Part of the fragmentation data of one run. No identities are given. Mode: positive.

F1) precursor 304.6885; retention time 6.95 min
m=104.110 i=948; m=136.932 i=796; m=139.023 i=999; m=159.039 i=863; m=179.066 i=880; m=181.023 i=796; m=192.955 i=931; m=212.206 i=863; m=221.120 i=965; m=236.094 i=965; m=240.115 i=880; m=242.918 i=880; m=252.138 i=847; m=285.255 i=813

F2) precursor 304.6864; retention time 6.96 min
m=134.822 i=831; m=157.108 i=722; m=172.169 i=638; m=184.074 i=602; m=215.098 i=578; m=223.962 i=554; m=225.991 i=530; m=232.110 i=602; m=235.944 i=530; m=240.093 i=505; m=249.104 i=999; m=275.147 i=505; m=285.070 i=650; m=296.058 i=541

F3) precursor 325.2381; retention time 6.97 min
m=100.950 i=495; m=112.989 i=523; m=121.022 i=485; m=170.908 i=476; m=184.070 i=999; m=185.072 i=609; m=186.220 i=542; m=210.968 i=447; m=214.177 i=647; m=214.952 i=457; m=226.946 i=552; m=260.928 i=485; m=290.892 i=619; m=294.912 i=599

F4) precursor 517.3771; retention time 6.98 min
m=176.983 i=126; m=186.180 i=279; m=352.747 i=131; m=361.138 i=159; m=367.322 i=128; m=370.680 i=120; m=390.094 i=126; m=403.245 i=126; m=405.348 i=148; m=413.146 i=123; m=449.277 i=137; m=460.293 i=123; m=460.801 i=123; m=517.372 i=999

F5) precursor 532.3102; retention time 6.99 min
m=176.991 i=947; m=195.004 i=782; m=200.200 i=460; m=207.998 i=686; m=256.257 i=652; m=266.957 i=487; m=340.858 i=487; m=395.470 i=513; m=445.269 i=999; m=446.285 i=851; m=463.259 i=495; m=473.301 i=903; m=488.280 i=469; m=500.237 i=521

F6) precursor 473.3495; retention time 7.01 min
m=115.988 i=109; m=146.053 i=112; m=203.109 i=117; m=303.194 i=96; m=326.896 i=101; m=345.364 i=99; m=351.877 i=112; m=362.015 i=104; m=366.415 i=130; m=385.218 i=96; m=387.321 i=115; m=415.247 i=115; m=424.838 i=104; m=473.343 i=999

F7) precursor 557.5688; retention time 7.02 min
m=129.099 i=191; m=187.080 i=170; m=256.263 i=999; m=256.306 i=166; m=257.266 i=266; m=284.294 i=951; m=285.299 i=333; m=311.142 i=173; m=391.041 i=200; m=415.810 i=157; m=426.159 i=157; m=446.281 i=182; m=499.263 i=239; m=554.363 i=194

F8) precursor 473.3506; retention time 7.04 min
m=117.089 i=640; m=201.062 i=843; m=202.129 i=734; m=227.104 i=640; m=270.096 i=765; m=294.321 i=781; m=297.181 i=999; m=300.885 i=656; m=306.747 i=781; m=318.208 i=671; m=359.081 i=702; m=380.878 i=765; m=425.330 i=671; m=436.839 i=796

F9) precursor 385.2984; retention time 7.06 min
m=91.054 i=766; m=107.090 i=799; m=118.917 i=866; m=135.042 i=732; m=149.900 i=699; m=186.925 i=799; m=259.237 i=832; m=264.865 i=866; m=270.276 i=999; m=287.051 i=716; m=336.904 i=716; m=338.841 i=716; m=346.896 i=899; m=366.327 i=799

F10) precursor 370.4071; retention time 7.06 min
m=111.080 i=785; m=159.978 i=749; m=177.049 i=821; m=188.060 i=839; m=196.003 i=928; m=202.027 i=732; m=212.237 i=928; m=218.201 i=749; m=230.246 i=821; m=241.104 i=767; m=269.916 i=785; m=270.125 i=999; m=324.344 i=767; m=348.936 i=785

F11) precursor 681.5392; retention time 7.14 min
m=104.104 i=519; m=133.098 i=298; m=282.911 i=311; m=319.263 i=331; m=451.252 i=350; m=524.465 i=383; m=542.500 i=850; m=543.306 i=376; m=543.493 i=357; m=544.516 i=999; m=679.308 i=318; m=679.411 i=422; m=679.466 i=318; m=679.513 i=305

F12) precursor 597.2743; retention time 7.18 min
m=104.116 i=569; m=105.113 i=537; m=187.110 i=548; m=235.080 i=548; m=261.040 i=591; m=268.116 i=580; m=311.254 i=505; m=333.761 i=516; m=473.297 i=559; m=503.253 i=677; m=504.767 i=548; m=522.272 i=516; m=546.440 i=601; m=597.275 i=999

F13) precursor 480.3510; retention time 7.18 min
m=155.006 i=281; m=184.070 i=487; m=210.964 i=306; m=220.142 i=250; m=273.115 i=337; m=288.167 i=337; m=308.333 i=999; m=318.109 i=275; m=326.334 i=256; m=327.338 i=244; m=385.206 i=269; m=420.851 i=275; m=448.291 i=262; m=477.407 i=269

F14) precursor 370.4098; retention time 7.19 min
m=109.102 i=865; m=120.094 i=965; m=155.087 i=949; m=212.005 i=766; m=215.092 i=732; m=230.244 i=716; m=241.012 i=749; m=241.178 i=716; m=264.267 i=999; m=289.036 i=849; m=294.905 i=732; m=296.341 i=832; m=309.211 i=699; m=313.331 i=932

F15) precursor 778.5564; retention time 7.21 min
m=126.104 i=185; m=184.073 i=999; m=349.981 i=174; m=385.265 i=519; m=390.296 i=166; m=422.378 i=197; m=522.881 i=174; m=591.568 i=223; m=626.584 i=254; m=634.686 i=201; m=646.723 i=204; m=730.297 i=201; m=733.455 i=201; m=778.555 i=242

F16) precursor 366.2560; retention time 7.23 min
m=123.041 i=448; m=157.105 i=283; m=175.138 i=283; m=193.082 i=440; m=218.951 i=417; m=230.196 i=393; m=260.998 i=346; m=262.250 i=291; m=275.090 i=315; m=295.158 i=315; m=300.881 i=999; m=312.898 i=338; m=327.232 i=362; m=333.284 i=322

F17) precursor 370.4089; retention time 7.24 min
m=107.090 i=232; m=178.035 i=227; m=184.208 i=411; m=197.074 i=237; m=202.215 i=574; m=212.238 i=504; m=230.249 i=999; m=231.247 i=242; m=253.160 i=252; m=258.277 i=223; m=321.100 i=223; m=344.020 i=262; m=352.393 i=732; m=354.891 i=282

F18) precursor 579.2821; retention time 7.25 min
m=104.106 i=428; m=158.971 i=428; m=159.802 i=438; m=214.932 i=476; m=221.120 i=428; m=261.163 i=466; m=291.119 i=409; m=309.201 i=552; m=312.877 i=419; m=410.063 i=428; m=470.332 i=419; m=476.334 i=523; m=576.425 i=438; m=579.275 i=999

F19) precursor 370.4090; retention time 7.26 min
m=132.101 i=294; m=184.202 i=388; m=187.034 i=327; m=200.203 i=238; m=202.215 i=999; m=213.238 i=234; m=230.247 i=602; m=230.272 i=360; m=231.265 i=229; m=249.971 i=224; m=258.273 i=476; m=258.310 i=290; m=304.047 i=252; m=352.391 i=271

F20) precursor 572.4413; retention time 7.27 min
m=162.014 i=342; m=174.076 i=296; m=177.165 i=460; m=189.994 i=329; m=207.997 i=296; m=210.225 i=315; m=256.261 i=999; m=272.258 i=296; m=301.292 i=302; m=302.893 i=361; m=367.348 i=322; m=479.242 i=302; m=516.374 i=664; m=554.083 i=375

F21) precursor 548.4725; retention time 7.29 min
m=158.818 i=403; m=179.111 i=479; m=214.212 i=445; m=219.171 i=579; m=235.101 i=378; m=256.268 i=428; m=263.131 i=378; m=270.282 i=999; m=286.095 i=445; m=358.885 i=412; m=455.398 i=395; m=468.070 i=386; m=469.189 i=462; m=546.405 i=588

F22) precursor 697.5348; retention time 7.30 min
m=259.189 i=274; m=322.184 i=317; m=520.618 i=323; m=538.499 i=469; m=538.846 i=280; m=542.487 i=487; m=543.499 i=408; m=544.517 i=402; m=545.495 i=530; m=556.521 i=274; m=640.458 i=999; m=641.480 i=390; m=694.396 i=420; m=695.393 i=420

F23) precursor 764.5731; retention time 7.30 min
m=183.981 i=150; m=184.075 i=999; m=185.076 i=144; m=226.954 i=162; m=296.252 i=162; m=323.306 i=175; m=355.877 i=162; m=368.321 i=160; m=376.319 i=205; m=387.288 i=343; m=388.284 i=156; m=421.136 i=147; m=472.353 i=147; m=602.714 i=153

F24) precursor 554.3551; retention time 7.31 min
m=119.087 i=199; m=122.000 i=188; m=155.007 i=300; m=175.028 i=203; m=278.247 i=199; m=284.293 i=268; m=339.970 i=221; m=367.330 i=206; m=369.333 i=999; m=370.293 i=232; m=370.343 i=282; m=382.323 i=224; m=447.921 i=188; m=552.380 i=963

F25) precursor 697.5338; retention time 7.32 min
m=122.105 i=264; m=292.924 i=238; m=324.799 i=269; m=339.325 i=269; m=541.518 i=243; m=542.492 i=517; m=556.505 i=330; m=558.519 i=467; m=560.507 i=314; m=564.842 i=279; m=640.472 i=710; m=641.462 i=254; m=695.393 i=999; m=697.533 i=309

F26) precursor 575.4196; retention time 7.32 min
m=109.098 i=417; m=169.098 i=359; m=271.078 i=395; m=276.118 i=381; m=306.107 i=309; m=316.324 i=345; m=389.179 i=323; m=419.245 i=359; m=421.810 i=388; m=428.837 i=338; m=486.511 i=345; m=489.293 i=798; m=515.304 i=367; m=575.416 i=999

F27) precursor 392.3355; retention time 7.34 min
m=120.877 i=408; m=120.934 i=366; m=139.051 i=375; m=145.101 i=516; m=149.023 i=483; m=152.982 i=383; m=161.129 i=999; m=172.112 i=808; m=174.079 i=458; m=225.166 i=425; m=298.987 i=391; m=329.389 i=458; m=335.168 i=466; m=367.199 i=383

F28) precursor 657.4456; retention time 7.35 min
m=259.166 i=443; m=268.130 i=756; m=320.099 i=504; m=323.183 i=999; m=323.230 i=460; m=324.244 i=469; m=399.209 i=434; m=433.189 i=573; m=470.478 i=443; m=483.195 i=460; m=518.583 i=452; m=520.508 i=582; m=527.312 i=582; m=548.772 i=434

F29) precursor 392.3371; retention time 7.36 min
m=119.086 i=662; m=121.100 i=698; m=135.113 i=602; m=145.103 i=650; m=149.025 i=602; m=172.111 i=999; m=173.122 i=626; m=174.129 i=650; m=174.150 i=590; m=215.177 i=614; m=276.157 i=566; m=303.173 i=626; m=305.213 i=674; m=346.211 i=602

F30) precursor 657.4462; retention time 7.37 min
m=132.099 i=471; m=205.086 i=454; m=259.170 i=999; m=267.064 i=454; m=267.123 i=991; m=323.183 i=850; m=324.191 i=545; m=331.171 i=388; m=353.263 i=429; m=415.174 i=512; m=471.224 i=578; m=502.539 i=396; m=626.310 i=429; m=655.391 i=438

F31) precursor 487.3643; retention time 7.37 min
m=104.016 i=131; m=196.078 i=110; m=212.159 i=104; m=221.031 i=138; m=221.111 i=106; m=240.922 i=110; m=256.261 i=150; m=257.262 i=182; m=309.065 i=114; m=338.342 i=108; m=341.192 i=97; m=459.311 i=104; m=485.278 i=97; m=487.361 i=999

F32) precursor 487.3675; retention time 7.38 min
m=50.917 i=662; m=133.095 i=703; m=175.794 i=718; m=235.125 i=999; m=287.833 i=675; m=290.176 i=760; m=319.131 i=577; m=341.166 i=675; m=367.314 i=788; m=402.171 i=605; m=463.537 i=718; m=467.282 i=619; m=471.259 i=605; m=478.741 i=577

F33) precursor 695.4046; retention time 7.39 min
m=244.171 i=189; m=255.210 i=356; m=288.931 i=223; m=438.295 i=210; m=465.431 i=206; m=542.491 i=583; m=556.504 i=257; m=557.499 i=300; m=564.401 i=219; m=640.463 i=558; m=641.482 i=352; m=688.462 i=193; m=693.523 i=201; m=695.403 i=999

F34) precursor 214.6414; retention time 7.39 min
m=96.092 i=844; m=119.082 i=861; m=125.992 i=947; m=129.070 i=568; m=131.100 i=999; m=131.967 i=672; m=133.102 i=620; m=151.042 i=879; m=152.947 i=551; m=172.942 i=672; m=173.927 i=758; m=187.061 i=620; m=197.021 i=827; m=212.962 i=930

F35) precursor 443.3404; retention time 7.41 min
m=107.086 i=655; m=123.116 i=862; m=127.147 i=999; m=131.084 i=706; m=136.930 i=741; m=215.177 i=948; m=228.227 i=706; m=229.204 i=655; m=242.122 i=948; m=255.075 i=723; m=267.156 i=844; m=339.168 i=672; m=373.239 i=706; m=388.826 i=896

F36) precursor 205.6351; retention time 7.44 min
m=94.089 i=494; m=98.016 i=634; m=112.990 i=354; m=113.962 i=419; m=115.035 i=591; m=120.954 i=440; m=123.045 i=387; m=131.001 i=817; m=131.999 i=451; m=149.011 i=999; m=154.039 i=505; m=166.960 i=494; m=184.967 i=505; m=190.979 i=419

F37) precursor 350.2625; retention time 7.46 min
m=112.030 i=471; m=130.999 i=570; m=132.003 i=266; m=212.197 i=257; m=219.172 i=504; m=223.048 i=794; m=231.145 i=999; m=245.217 i=257; m=295.194 i=261; m=302.924 i=271; m=313.201 i=570; m=314.202 i=369; m=331.216 i=523; m=335.144 i=388

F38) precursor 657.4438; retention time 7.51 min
m=259.167 i=194; m=267.121 i=999; m=323.184 i=682; m=350.267 i=194; m=353.206 i=194; m=374.299 i=194; m=391.941 i=191; m=415.174 i=283; m=433.188 i=221; m=471.243 i=194; m=489.249 i=197; m=520.504 i=676; m=521.505 i=307; m=527.295 i=326

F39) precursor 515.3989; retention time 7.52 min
m=159.115 i=88; m=194.122 i=80; m=313.271 i=117; m=348.197 i=275; m=348.697 i=112; m=349.092 i=85; m=350.255 i=999; m=350.688 i=88; m=350.760 i=369; m=351.259 i=146; m=367.190 i=99; m=387.240 i=102; m=453.083 i=82; m=454.252 i=90

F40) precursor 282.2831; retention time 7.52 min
m=91.054 i=510; m=94.067 i=434; m=96.088 i=456; m=97.105 i=521; m=109.104 i=500; m=114.094 i=999; m=126.095 i=456; m=133.096 i=510; m=135.114 i=478; m=141.066 i=597; m=155.082 i=456; m=157.015 i=510; m=216.085 i=369; m=240.262 i=543

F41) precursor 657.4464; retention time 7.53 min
m=163.110 i=313; m=259.169 i=267; m=267.121 i=999; m=268.122 i=493; m=323.184 i=925; m=324.183 i=319; m=374.305 i=248; m=415.175 i=368; m=433.189 i=233; m=471.229 i=533; m=502.494 i=365; m=520.503 i=331; m=521.513 i=334; m=527.302 i=362

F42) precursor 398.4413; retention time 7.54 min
m=123.118 i=534; m=163.039 i=485; m=173.130 i=445; m=184.204 i=445; m=202.214 i=455; m=203.219 i=465; m=212.243 i=524; m=230.251 i=999; m=242.115 i=445; m=286.300 i=524; m=289.289 i=485; m=317.219 i=494; m=335.339 i=573; m=341.203 i=455

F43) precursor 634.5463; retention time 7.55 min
m=213.125 i=76; m=284.885 i=74; m=285.153 i=71; m=304.262 i=513; m=304.709 i=85; m=305.270 i=117; m=307.225 i=96; m=353.264 i=999; m=353.801 i=71; m=354.270 i=148; m=355.274 i=86; m=355.813 i=82; m=525.168 i=80; m=581.238 i=338

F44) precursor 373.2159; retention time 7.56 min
m=112.031 i=999; m=131.000 i=469; m=141.096 i=548; m=150.015 i=442; m=223.043 i=389; m=224.057 i=345; m=294.905 i=389; m=308.907 i=371; m=313.204 i=469; m=313.213 i=424; m=316.911 i=433; m=331.213 i=681; m=347.214 i=407; m=349.222 i=398

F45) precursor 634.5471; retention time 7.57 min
m=137.064 i=128; m=226.947 i=178; m=304.259 i=682; m=305.266 i=200; m=306.712 i=133; m=353.263 i=999; m=353.322 i=212; m=354.264 i=616; m=355.273 i=269; m=393.128 i=133; m=525.175 i=345; m=526.175 i=188; m=581.240 i=963; m=582.250 i=200

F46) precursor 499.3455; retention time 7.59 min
m=112.025 i=384; m=119.082 i=318; m=160.968 i=333; m=161.069 i=420; m=191.023 i=311; m=203.117 i=427; m=236.916 i=406; m=244.227 i=348; m=300.050 i=340; m=300.293 i=340; m=303.145 i=333; m=337.758 i=362; m=338.339 i=999; m=483.352 i=318

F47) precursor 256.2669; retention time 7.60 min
m=81.975 i=387; m=95.085 i=448; m=102.092 i=999; m=105.072 i=465; m=109.102 i=465; m=116.108 i=767; m=117.109 i=439; m=130.998 i=612; m=159.156 i=405; m=172.189 i=422; m=186.196 i=414; m=189.101 i=422; m=200.199 i=396; m=218.939 i=431

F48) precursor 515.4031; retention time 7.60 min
m=161.139 i=94; m=231.142 i=222; m=314.208 i=123; m=348.196 i=266; m=348.691 i=108; m=350.256 i=999; m=350.667 i=97; m=350.760 i=378; m=353.229 i=103; m=359.262 i=110; m=361.274 i=88; m=367.695 i=90; m=390.804 i=99; m=473.702 i=90

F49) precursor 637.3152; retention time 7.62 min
m=295.123 i=54; m=296.118 i=58; m=304.259 i=97; m=337.025 i=77; m=353.263 i=229; m=354.268 i=100; m=393.083 i=195; m=394.098 i=60; m=525.181 i=312; m=526.180 i=110; m=581.240 i=999; m=581.315 i=153; m=582.245 i=339; m=583.251 i=55

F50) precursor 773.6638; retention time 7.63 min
m=137.020 i=125; m=184.071 i=999; m=186.074 i=116; m=235.104 i=109; m=308.255 i=105; m=378.320 i=109; m=387.285 i=105; m=441.294 i=180; m=445.255 i=109; m=588.680 i=112; m=591.563 i=162; m=659.296 i=218; m=659.521 i=121; m=739.121 i=107

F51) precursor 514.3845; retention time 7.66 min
m=135.117 i=97; m=143.090 i=104; m=183.070 i=82; m=231.143 i=117; m=348.197 i=314; m=348.697 i=80; m=350.257 i=999; m=350.665 i=85; m=350.759 i=507; m=351.262 i=267; m=352.246 i=153; m=352.272 i=170; m=460.817 i=81; m=514.385 i=80

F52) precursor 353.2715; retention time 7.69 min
m=95.089 i=438; m=96.954 i=469; m=114.026 i=507; m=130.999 i=930; m=137.018 i=561; m=149.011 i=561; m=295.198 i=692; m=296.194 i=446; m=299.186 i=577; m=313.205 i=692; m=314.213 i=822; m=331.211 i=799; m=332.217 i=999; m=333.210 i=645

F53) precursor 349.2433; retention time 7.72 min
m=119.089 i=619; m=131.001 i=374; m=140.045 i=387; m=149.011 i=367; m=219.174 i=924; m=223.046 i=394; m=231.138 i=347; m=233.090 i=523; m=295.192 i=482; m=313.202 i=537; m=314.217 i=367; m=331.214 i=999; m=332.215 i=401; m=335.160 i=435

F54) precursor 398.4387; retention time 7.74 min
m=147.114 i=85; m=157.103 i=48; m=202.237 i=49; m=212.247 i=62; m=226.278 i=51; m=230.245 i=232; m=236.904 i=48; m=245.058 i=49; m=285.174 i=50; m=309.184 i=55; m=321.210 i=51; m=332.040 i=47; m=363.309 i=60; m=398.434 i=999

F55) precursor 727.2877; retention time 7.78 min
m=184.070 i=464; m=256.296 i=317; m=257.262 i=295; m=288.232 i=284; m=337.277 i=333; m=343.190 i=300; m=367.214 i=328; m=447.798 i=311; m=532.369 i=279; m=558.482 i=437; m=572.501 i=502; m=574.520 i=360; m=659.286 i=999; m=660.288 i=333

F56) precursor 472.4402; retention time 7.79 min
m=116.076 i=95; m=118.086 i=95; m=149.130 i=95; m=183.062 i=100; m=219.102 i=100; m=219.994 i=95; m=223.076 i=91; m=253.066 i=84; m=281.108 i=105; m=283.263 i=999; m=284.265 i=202; m=347.189 i=80; m=359.165 i=93; m=361.313 i=86

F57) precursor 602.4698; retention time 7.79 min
m=163.110 i=255; m=194.104 i=226; m=256.265 i=269; m=269.140 i=230; m=277.127 i=322; m=300.290 i=840; m=301.298 i=250; m=323.181 i=437; m=366.724 i=230; m=529.360 i=230; m=540.437 i=250; m=570.943 i=221; m=579.424 i=240; m=602.461 i=999

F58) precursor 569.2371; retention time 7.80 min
m=155.013 i=500; m=165.085 i=458; m=178.811 i=500; m=184.071 i=999; m=198.084 i=531; m=203.098 i=635; m=226.949 i=624; m=239.178 i=500; m=309.314 i=520; m=456.125 i=489; m=492.421 i=489; m=494.776 i=552; m=516.760 i=458; m=566.469 i=728

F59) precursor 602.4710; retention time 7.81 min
m=112.924 i=180; m=145.068 i=180; m=149.055 i=204; m=153.081 i=212; m=181.108 i=180; m=213.172 i=231; m=267.123 i=184; m=282.193 i=188; m=300.288 i=670; m=312.326 i=200; m=415.167 i=188; m=527.297 i=188; m=592.409 i=208; m=602.464 i=999

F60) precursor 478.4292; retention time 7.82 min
m=85.981 i=136; m=128.071 i=105; m=152.118 i=107; m=177.996 i=141; m=178.155 i=160; m=200.200 i=999; m=201.203 i=270; m=240.189 i=112; m=296.246 i=117; m=334.944 i=114; m=355.226 i=126; m=379.274 i=109; m=391.113 i=129; m=478.423 i=226

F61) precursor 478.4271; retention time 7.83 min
m=136.000 i=101; m=142.981 i=150; m=174.050 i=107; m=189.172 i=113; m=200.201 i=999; m=254.196 i=101; m=284.154 i=113; m=293.163 i=107; m=331.208 i=109; m=349.108 i=103; m=372.847 i=113; m=386.895 i=96; m=387.122 i=103; m=478.420 i=291

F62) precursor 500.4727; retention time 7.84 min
m=50.978 i=217; m=158.962 i=272; m=200.201 i=931; m=201.200 i=285; m=226.961 i=255; m=244.227 i=999; m=245.226 i=272; m=262.241 i=259; m=283.265 i=744; m=284.259 i=442; m=326.213 i=225; m=422.330 i=204; m=422.493 i=221; m=434.146 i=204

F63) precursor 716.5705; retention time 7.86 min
m=153.127 i=271; m=184.073 i=808; m=325.273 i=999; m=326.276 i=401; m=339.288 i=808; m=351.285 i=238; m=448.309 i=233; m=541.223 i=266; m=556.515 i=303; m=558.520 i=500; m=574.519 i=327; m=659.281 i=299; m=660.290 i=266; m=665.265 i=233

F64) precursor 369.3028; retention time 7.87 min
m=94.004 i=565; m=147.113 i=592; m=157.101 i=644; m=159.993 i=565; m=177.991 i=999; m=188.017 i=539; m=214.011 i=920; m=225.101 i=684; m=261.111 i=618; m=273.086 i=526; m=297.126 i=565; m=317.204 i=631; m=335.146 i=644; m=352.995 i=736

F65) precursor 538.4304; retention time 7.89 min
m=104.106 i=999; m=105.110 i=167; m=184.075 i=287; m=253.914 i=196; m=264.096 i=233; m=267.933 i=153; m=327.180 i=149; m=335.147 i=160; m=361.203 i=149; m=411.253 i=240; m=424.826 i=149; m=429.237 i=153; m=457.966 i=171; m=536.306 i=171

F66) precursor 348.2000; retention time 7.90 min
m=203.143 i=184; m=204.147 i=95; m=219.174 i=999; m=220.178 i=275; m=227.113 i=94; m=227.980 i=87; m=229.105 i=95; m=236.121 i=104; m=259.163 i=120; m=264.265 i=138; m=317.140 i=247; m=326.701 i=95; m=335.150 i=234; m=348.197 i=161

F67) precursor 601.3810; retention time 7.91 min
m=107.051 i=340; m=135.111 i=326; m=145.098 i=390; m=200.002 i=361; m=216.097 i=340; m=240.919 i=397; m=256.264 i=893; m=267.120 i=999; m=267.162 i=369; m=286.993 i=397; m=300.285 i=708; m=323.181 i=836; m=453.193 i=390; m=528.302 i=411

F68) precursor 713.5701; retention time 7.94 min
m=325.274 i=999; m=340.286 i=417; m=375.223 i=274; m=378.330 i=268; m=392.295 i=248; m=540.510 i=256; m=553.246 i=250; m=556.495 i=245; m=558.525 i=320; m=560.541 i=230; m=573.518 i=236; m=574.511 i=731; m=575.521 i=510; m=659.283 i=329

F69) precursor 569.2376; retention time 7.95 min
m=106.051 i=263; m=158.968 i=225; m=166.139 i=258; m=169.079 i=220; m=184.074 i=520; m=226.948 i=370; m=266.058 i=239; m=272.914 i=230; m=287.058 i=249; m=375.216 i=277; m=436.066 i=267; m=566.204 i=220; m=567.491 i=235; m=569.231 i=999

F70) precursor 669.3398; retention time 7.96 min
m=137.172 i=118; m=145.108 i=120; m=283.102 i=253; m=313.116 i=223; m=358.260 i=120; m=369.182 i=674; m=370.255 i=120; m=499.183 i=130; m=500.503 i=123; m=549.825 i=120; m=557.203 i=315; m=613.266 i=999; m=614.275 i=466; m=631.333 i=135

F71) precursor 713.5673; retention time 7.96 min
m=184.073 i=794; m=274.253 i=526; m=325.118 i=263; m=325.271 i=702; m=339.288 i=430; m=558.527 i=511; m=559.526 i=693; m=572.533 i=359; m=574.521 i=999; m=575.524 i=636; m=575.587 i=382; m=576.538 i=363; m=638.309 i=344; m=659.279 i=291

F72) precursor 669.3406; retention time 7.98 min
m=135.056 i=125; m=171.976 i=130; m=181.025 i=196; m=313.116 i=203; m=314.122 i=128; m=369.181 i=999; m=370.192 i=137; m=463.169 i=130; m=514.492 i=142; m=532.503 i=137; m=557.197 i=137; m=558.222 i=125; m=613.266 i=399; m=614.271 i=146

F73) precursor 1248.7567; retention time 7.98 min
m=580.425 i=209; m=581.418 i=146; m=582.409 i=149; m=612.462 i=70; m=615.521 i=65; m=670.931 i=60; m=690.160 i=89; m=691.311 i=999; m=691.385 i=60; m=692.317 i=578; m=693.329 i=65; m=830.589 i=99; m=1094.924 i=86; m=1155.809 i=78

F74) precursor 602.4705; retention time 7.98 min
m=142.164 i=123; m=179.143 i=110; m=213.991 i=123; m=226.173 i=130; m=229.075 i=130; m=253.094 i=108; m=300.287 i=388; m=310.903 i=123; m=317.131 i=123; m=387.239 i=108; m=394.265 i=120; m=522.804 i=113; m=540.428 i=115; m=602.462 i=999

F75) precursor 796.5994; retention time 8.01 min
m=56.974 i=150; m=168.072 i=159; m=184.072 i=999; m=221.174 i=240; m=313.331 i=168; m=367.323 i=408; m=405.294 i=246; m=434.340 i=156; m=655.569 i=195; m=656.557 i=156; m=659.280 i=219; m=667.411 i=156; m=727.275 i=168; m=751.493 i=186

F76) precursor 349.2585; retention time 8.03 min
m=107.085 i=348; m=123.041 i=348; m=177.996 i=861; m=192.955 i=431; m=196.017 i=559; m=210.083 i=513; m=230.890 i=412; m=250.115 i=339; m=264.269 i=999; m=265.270 i=330; m=275.275 i=339; m=295.140 i=403; m=302.865 i=403; m=304.883 i=385

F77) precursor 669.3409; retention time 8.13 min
m=132.108 i=261; m=164.008 i=319; m=284.113 i=261; m=293.145 i=288; m=313.121 i=497; m=314.131 i=277; m=340.230 i=314; m=369.182 i=910; m=379.206 i=282; m=514.495 i=371; m=532.503 i=476; m=613.271 i=999; m=614.261 i=434; m=669.339 i=324

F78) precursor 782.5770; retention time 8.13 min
m=184.071 i=999; m=185.079 i=183; m=200.022 i=103; m=303.225 i=108; m=367.333 i=93; m=389.304 i=290; m=392.288 i=110; m=401.292 i=90; m=426.331 i=129; m=525.850 i=118; m=572.377 i=92; m=626.582 i=99; m=678.483 i=92; m=780.566 i=108

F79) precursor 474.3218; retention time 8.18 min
m=116.052 i=150; m=189.136 i=155; m=204.150 i=150; m=221.170 i=169; m=226.146 i=169; m=226.170 i=172; m=251.183 i=203; m=336.768 i=172; m=344.167 i=153; m=345.273 i=180; m=349.765 i=147; m=358.258 i=216; m=431.204 i=189; m=474.319 i=999

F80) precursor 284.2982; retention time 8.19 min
m=100.073 i=153; m=102.092 i=999; m=103.096 i=231; m=110.116 i=204; m=112.030 i=157; m=112.992 i=245; m=113.038 i=213; m=116.108 i=250; m=130.119 i=356; m=139.107 i=217; m=145.096 i=190; m=169.136 i=180; m=172.171 i=204; m=284.296 i=823

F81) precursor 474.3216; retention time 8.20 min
m=103.023 i=655; m=131.002 i=999; m=135.058 i=677; m=149.020 i=677; m=175.085 i=643; m=194.123 i=677; m=200.926 i=643; m=236.158 i=815; m=257.198 i=632; m=336.257 i=666; m=364.202 i=666; m=431.180 i=735; m=433.301 i=770; m=449.298 i=643

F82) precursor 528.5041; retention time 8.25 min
m=140.137 i=219; m=228.247 i=232; m=234.056 i=257; m=244.226 i=733; m=272.255 i=840; m=283.261 i=660; m=284.258 i=347; m=300.281 i=214; m=311.299 i=489; m=341.365 i=240; m=359.258 i=240; m=466.458 i=283; m=515.243 i=613; m=528.498 i=999

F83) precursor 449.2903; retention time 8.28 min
m=107.046 i=416; m=177.995 i=518; m=180.990 i=620; m=215.953 i=416; m=216.061 i=472; m=226.074 i=416; m=230.981 i=490; m=345.123 i=435; m=347.028 i=555; m=363.176 i=453; m=375.342 i=490; m=378.250 i=462; m=381.296 i=999; m=381.351 i=490

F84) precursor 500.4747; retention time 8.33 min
m=158.962 i=108; m=226.953 i=108; m=244.122 i=78; m=245.127 i=78; m=255.230 i=147; m=283.263 i=999; m=284.264 i=247; m=311.295 i=259; m=312.295 i=102; m=323.225 i=123; m=341.232 i=104; m=443.282 i=89; m=470.194 i=92; m=500.475 i=114

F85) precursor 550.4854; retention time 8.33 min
m=104.106 i=314; m=105.123 i=189; m=237.171 i=149; m=244.223 i=789; m=245.225 i=165; m=272.251 i=268; m=281.138 i=204; m=306.208 i=149; m=477.261 i=213; m=503.263 i=143; m=504.259 i=222; m=532.247 i=289; m=547.474 i=155; m=550.481 i=999

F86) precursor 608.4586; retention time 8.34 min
m=65.967 i=84; m=149.069 i=121; m=155.070 i=112; m=207.123 i=84; m=256.195 i=100; m=304.960 i=89; m=306.292 i=87; m=311.299 i=110; m=351.192 i=78; m=408.309 i=80; m=462.853 i=87; m=588.657 i=89; m=591.575 i=85; m=608.450 i=999

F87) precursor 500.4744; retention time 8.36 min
m=104.074 i=86; m=200.192 i=67; m=201.895 i=71; m=211.268 i=79; m=255.229 i=122; m=262.238 i=67; m=283.261 i=999; m=284.267 i=372; m=285.266 i=174; m=311.292 i=806; m=312.297 i=222; m=341.233 i=134; m=399.253 i=64; m=453.440 i=64

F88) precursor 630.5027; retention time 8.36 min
m=132.102 i=155; m=204.822 i=162; m=244.797 i=155; m=328.322 i=311; m=356.353 i=266; m=356.907 i=162; m=357.358 i=200; m=397.741 i=171; m=405.217 i=178; m=433.382 i=174; m=502.464 i=162; m=627.413 i=200; m=627.518 i=270; m=630.494 i=999

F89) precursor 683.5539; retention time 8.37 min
m=162.028 i=349; m=180.045 i=218; m=215.177 i=231; m=220.934 i=240; m=322.278 i=227; m=325.281 i=375; m=458.865 i=262; m=526.496 i=288; m=530.451 i=467; m=542.484 i=327; m=544.504 i=999; m=548.543 i=244; m=560.504 i=497; m=681.526 i=689

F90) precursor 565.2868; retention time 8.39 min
m=104.106 i=545; m=184.074 i=224; m=195.094 i=149; m=226.947 i=227; m=227.074 i=146; m=256.194 i=212; m=266.181 i=161; m=284.297 i=241; m=323.335 i=141; m=427.257 i=135; m=477.233 i=181; m=540.700 i=144; m=548.288 i=138; m=565.280 i=999

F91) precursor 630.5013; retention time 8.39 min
m=90.978 i=608; m=169.098 i=505; m=226.947 i=463; m=261.105 i=443; m=284.293 i=793; m=288.920 i=999; m=328.316 i=937; m=356.354 i=515; m=378.282 i=453; m=403.285 i=525; m=562.282 i=628; m=585.717 i=484; m=614.589 i=484; m=628.517 i=690

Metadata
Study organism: Bryozoan and Tunicates
Instrument: maXis
Preparation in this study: Invertebrate extracts analysed by UPLC-MS/MS on a maXis instrument.
Study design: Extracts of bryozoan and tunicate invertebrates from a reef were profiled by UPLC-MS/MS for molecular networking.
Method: UPLC-MS/MS, maXis
Material: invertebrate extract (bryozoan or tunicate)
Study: Moorea Reef Invertebrate Interactions UPLC MS/MS
Tags: SILAC, Yeast
